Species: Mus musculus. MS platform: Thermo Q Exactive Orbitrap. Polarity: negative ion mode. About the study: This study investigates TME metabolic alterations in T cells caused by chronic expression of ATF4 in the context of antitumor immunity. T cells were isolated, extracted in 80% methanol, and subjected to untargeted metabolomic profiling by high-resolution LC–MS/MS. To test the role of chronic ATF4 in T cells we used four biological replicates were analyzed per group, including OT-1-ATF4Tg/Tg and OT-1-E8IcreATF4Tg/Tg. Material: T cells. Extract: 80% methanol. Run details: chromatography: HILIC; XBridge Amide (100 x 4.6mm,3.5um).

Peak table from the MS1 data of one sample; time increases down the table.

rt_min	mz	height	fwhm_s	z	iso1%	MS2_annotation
14.14	75.009	9.5e5	90	-	-
14.14	481.977	6.4e5	16	1	12
14.14	92.035	5.2e5	35	-	-
14.14	281.480	4.3e5	14	2	23
14.34	60.017	1.6e6	5	1	1
14.34	74.025	6.8e5	9	1	3
14.34	92.035	5.1e5	43	-	-
14.43	60.017	1.7e6	21	-	-
14.43	88.041	7.5e5	12	1	3
14.46	102.020	5.1e5	28	-	-
14.57	89.025	3.7e7	7	1	3
14.60	129.056	3.4e6	40	-	-
14.60	131.071	2.9e6	78	-	-
14.60	131.091	1.8e6	38	-	-
14.60	122.025	1.2e6	141	-	-	C6H4NO2-
14.60	88.041	8.2e5	52	-	-	C3H6NO2-
14.63	89.025	3.7e7	16	1	3
14.75	60.017	1.5e6	7	-	-
14.86	89.025	3.5e7	12	-	-
14.95	60.017	1.6e6	14	-	-
14.98	128.035	3.9e6	78	-	-
15.01	122.025	1.2e6	24	-	-	C6H4NO2-
15.01	87.009	7.0e5	33	-	-
15.04	90.028	1.2e6	9	-	-
15.10	75.009	8.6e5	19	-	-
15.10	102.020	5.1e5	30	-	-
15.13	90.028	1.3e6	12	-	-
15.27	131.091	1.8e6	14	-	-
15.30	89.025	3.7e7	10	1	4
15.30	122.025	1.2e6	14	-	-	C6H4NO2-
15.30	74.025	7.4e5	47	-	-
15.30	92.035	5.3e5	24	-	-
15.33	128.035	3.8e6	70	-	-
15.33	75.009	8.6e5	5	-	-
15.36	116.035	6.8e5	111	-	-
15.45	131.091	1.6e6	7	-	-
15.45	60.017	1.5e6	31	-	-
15.50	75.009	8.6e5	21	-	-
15.50	87.009	7.3e5	28	-	-
15.56	122.025	1.3e6	7	-	-	C6H4NO2-
15.59	129.056	3.4e6	31	-	-
15.62	102.020	5.3e5	17	-	-
15.65	89.025	3.6e7	7	-	-
15.76	121.029	1.2e6	12	-	-
15.76	92.035	5.4e5	17	-	-
15.79	89.025	3.7e7	16	1	3
15.79	122.025	1.2e6	19	-	-	C6H4NO2-
15.94	92.035	5.5e5	14	-	-
15.94	102.020	5.4e5	14	-	-
16.00	89.025	3.7e7	5	1	4
16.05	89.025	3.6e7	9	1	4
16.05	75.009	9.2e5	45	-	-
16.08	88.041	8.1e5	14	-	-
16.14	89.025	3.9e7	21	-	-
16.17	60.017	1.6e6	9	-	-
16.17	122.025	1.3e6	19	-	-	C6H4NO2-
16.17	102.020	5.5e5	14	-	-
16.26	129.056	3.6e6	42	-	-
16.26	156.991	3.0e6	70	-	-
16.28	131.071	3.1e6	70	-	-
16.28	90.028	1.4e6	16	-	-
16.28	102.020	5.0e5	9	1	5
16.31	60.017	1.6e6	10	-	-
16.34	131.091	1.7e6	23	-	-
16.34	122.025	1.3e6	10	-	-	C6H4NO2-
16.40	115.040	4.9e5	73	-	-
16.43	131.091	1.7e6	16	-	-
16.46	60.017	1.6e6	14	-	-
16.46	114.056	5.7e5	40	-	-	C5H8NO2-
16.57	60.017	1.5e6	10	-	-
16.57	90.028	1.1e6	10	-	-
16.60	121.029	1.1e6	7	-	-
16.66	89.025	4.0e7	26	-	-
16.75	129.056	3.9e6	31	-	-
16.75	128.035	3.9e6	133	-	-
16.75	131.071	3.3e6	31	-	-
16.75	164.072	3.0e6	375	-	-
16.75	131.091	1.8e6	26	-	-
16.75	122.025	1.3e6	17	-	-	C6H4NO2-
16.75	92.035	6.1e5	43	-	-
16.75	115.040	5.1e5	52	-	-
16.78	117.019	6.7e5	90	-	-	C4H5O4-
16.86	122.025	1.3e6	7	-	-
16.86	121.029	1.1e6	7	-	-
16.86	102.020	5.2e5	9	-	-
16.89	89.025	3.7e7	9	-	-
16.95	173.104	1.3e6	31	1	8	C6H14N4O2 [M-H]-
16.98	102.020	4.8e5	7	-	-
17.04	88.041	8.0e5	26	-	-
17.06	129.056	3.9e6	64	-	-
17.06	131.071	3.3e6	43	-	-
17.06	60.017	1.5e6	45	-	-
17.06	90.028	1.5e6	14	-	-
17.06	122.025	1.4e6	10	-	-	C6H4NO2-
17.06	75.009	9.8e5	111	-	-
17.06	87.009	7.6e5	47	-	-
17.06	116.035	7.2e5	224	-	-
17.06	92.035	5.8e5	22	-	-
17.06	103.040	5.0e5	55	-	-	C4H7O3-
17.09	121.029	1.2e6	14	-	-
17.18	131.091	1.6e6	10	-	-
17.18	122.025	1.3e6	17	-	-	C6H4NO2-
17.18	88.041	7.8e5	23	1	3
17.18	74.025	6.8e5	61	-	-
17.21	121.029	1.2e6	24	-	-
17.21	114.056	5.7e5	68	-	-	C5H8NO2-
17.24	89.025	4.1e7	16	-	-
17.32	131.091	1.7e6	38	-	-
17.41	87.009	7.3e5	16	-	-
17.50	60.017	1.5e6	7	-	-
17.53	89.025	4.0e7	23	1	3
17.53	102.020	5.6e5	31	-	-
17.56	122.025	1.3e6	16	-	-	C6H4NO2-
17.56	88.041	7.0e5	9	1	4
17.56	92.035	6.3e5	26	-	-
17.61	156.991	2.8e6	133	-	-
17.64	121.029	1.1e6	14	-	-
17.64	74.025	6.6e5	33	-	-
17.67	60.017	1.6e6	29	-	-
17.76	88.041	7.2e5	21	-	-
17.84	131.091	1.7e6	19	-	-
17.90	121.029	1.1e6	12	-	-
17.93	89.025	4.0e7	19	1	4
17.93	114.056	5.3e5	47	-	-	C5H8NO2-
17.99	88.041	6.7e5	7	-	-
18.05	121.029	1.2e6	12	-	-
18.05	102.020	4.8e5	16	-	-
18.10	60.017	1.5e6	16	-	-
18.10	131.091	1.4e6	10	-	-
18.10	74.025	5.6e5	33	-	-
18.16	89.025	4.3e7	16	1	3
18.19	122.025	1.4e6	19	-	-	C6H4NO2-
18.19	87.009	8.3e5	40	-	-
18.22	88.041	6.8e5	24	-	-
18.25	92.035	6.2e5	54	-	-
18.39	89.025	4.2e7	26	-	-
18.42	75.009	8.8e5	24	-	-
18.42	103.040	5.6e5	54	-	-	C4H7O3-
18.45	87.009	8.3e5	24	-	-
18.48	131.091	1.5e6	16	-	-
18.48	90.028	1.5e6	16	1	3
18.48	122.025	1.4e6	23	-	-	C6H4NO2-
18.51	131.071	3.9e6	59	-	-
18.51	121.029	1.3e6	24	-	-
18.54	92.035	6.2e5	14	-	-
18.54	103.040	5.7e5	17	-	-	C4H7O3-
18.60	129.056	4.4e6	38	-	-
18.60	74.025	5.1e5	29	-	-
18.65	60.017	1.3e6	10	-	-
18.71	89.025	4.3e7	9	-	-
18.74	129.056	4.8e6	10	-	-
18.74	131.071	3.9e6	10	-	-
18.74	131.091	1.5e6	17	-	-
18.74	75.009	8.9e5	24	-	-
18.74	87.009	8.5e5	23	-	-
18.74	88.041	6.3e5	26	-	-
18.74	114.056	4.4e5	95	-	-	C5H8NO2-
18.77	128.035	3.4e6	111	-	-
18.77	121.029	1.3e6	12	-	-
18.80	89.025	4.3e7	21	1	3
18.80	60.017	1.6e6	12	-	-
18.83	92.035	6.1e5	9	-	-
18.86	60.017	1.4e6	9	-	-
18.97	121.029	1.4e6	12	-	-
19.03	92.035	5.5e5	7	-	-
19.09	121.029	1.4e6	14	-	-
19.12	131.071	4.3e6	26	-	-
19.12	122.025	1.4e6	35	1	7	C6H4NO2-
19.14	103.040	6.1e5	35	-	-	C4H7O3-
19.17	89.025	4.4e7	14	1	3
19.17	129.056	5.1e6	26	-	-
19.17	60.017	1.5e6	19	1	1
19.17	131.091	1.5e6	33	-	-
19.17	87.009	9.0e5	14	-	-
19.17	75.009	8.4e5	12	-	-
19.17	92.035	6.6e5	7	-	-
19.32	89.025	4.4e7	24	-	-
19.32	87.009	9.0e5	10	-	-
19.38	121.029	1.4e6	10	-	-
19.38	103.040	6.1e5	17	-	-	C4H7O3-
19.43	75.009	9.2e5	73	-	-
19.43	92.035	6.6e5	14	-	-
19.46	87.009	8.9e5	21	-	-
19.49	60.017	1.5e6	28	-	-
19.49	122.025	1.4e6	19	-	-	C6H4NO2-
19.52	90.028	1.5e6	9	1	14
19.64	121.029	1.5e6	16	-	-
19.67	92.035	6.8e5	10	-	-
19.67	103.040	6.1e5	45	1	5	C4H7O3-
19.69	89.025	4.4e7	23	1	3
19.81	87.009	8.2e5	7	-	-
19.81	92.035	6.3e5	12	-	-
19.93	60.017	1.4e6	10	-	-
19.98	60.017	1.4e6	5	-	-
20.04	131.091	1.0e6	9	-	-
20.07	89.025	4.2e7	21	1	3
20.07	121.029	1.5e6	24	-	-
20.07	87.009	8.6e5	31	-	-
20.07	92.035	6.2e5	21	-	-
20.10	60.017	1.5e6	12	-	-
